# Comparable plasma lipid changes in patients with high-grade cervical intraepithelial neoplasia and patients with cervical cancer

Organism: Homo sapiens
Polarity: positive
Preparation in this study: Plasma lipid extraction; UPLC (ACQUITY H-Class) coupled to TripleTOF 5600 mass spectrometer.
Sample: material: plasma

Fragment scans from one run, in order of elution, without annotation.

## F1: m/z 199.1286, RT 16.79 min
{"MZ": [69.072, 111.118, 157.972, 157.977, 158.009, 158.015, 199.131], "height": [23, 50, 46, 23, 100, 69, 78]}

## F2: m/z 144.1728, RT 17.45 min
{"MZ": [60.047, 74.099, 102.088, 102.095, 102.126, 115.985, 144.175], "height": [17, 11, 17, 22, 17, 11, 100]}

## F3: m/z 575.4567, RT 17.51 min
{"MZ": [59.062, 59.072, 575.457], "height": [15, 20, 100]}

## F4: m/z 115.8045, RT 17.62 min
{"MZ": [72.083, 74.098], "height": [5, 100]}

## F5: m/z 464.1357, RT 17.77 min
{"MZ": [431.090, 447.103, 447.109, 447.115, 447.127, 447.136, 464.136], "height": [34, 53, 56, 72, 62, 31, 100]}

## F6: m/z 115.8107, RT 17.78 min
{"MZ": [72.082, 74.099], "height": [6, 100]}

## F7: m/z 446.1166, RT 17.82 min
{"MZ": [59.061, 341.024, 429.229], "height": [100, 65, 65]}

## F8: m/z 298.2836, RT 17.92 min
{"MZ": [59.065, 102.129, 247.152, 248.238, 248.244, 256.097, 266.250, 266.260, 280.239, 298.281], "height": [5, 11, 11, 17, 17, 11, 11, 28, 11, 100]}

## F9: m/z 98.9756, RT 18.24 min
{"MZ": [54.990, 56.965, 58.070, 72.050, 80.974, 96.998, 98.974, 98.977], "height": [27, 4, 16, 8, 8, 4, 72, 100]}

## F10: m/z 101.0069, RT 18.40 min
{"MZ": [55.063, 58.030, 59.059, 59.070, 59.081, 59.944, 60.044, 60.052, 82.996], "height": [39, 20, 39, 100, 20, 20, 20, 20, 39]}

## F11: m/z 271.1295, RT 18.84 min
{"MZ": [57.079, 71.085, 128.951, 128.956, 131.107, 137.060, 237.219], "height": [50, 50, 50, 100, 50, 50, 100]}

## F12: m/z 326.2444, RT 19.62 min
{"MZ": [88.114, 183.104, 309.219, 309.229, 326.242], "height": [27, 22, 22, 100, 38]}
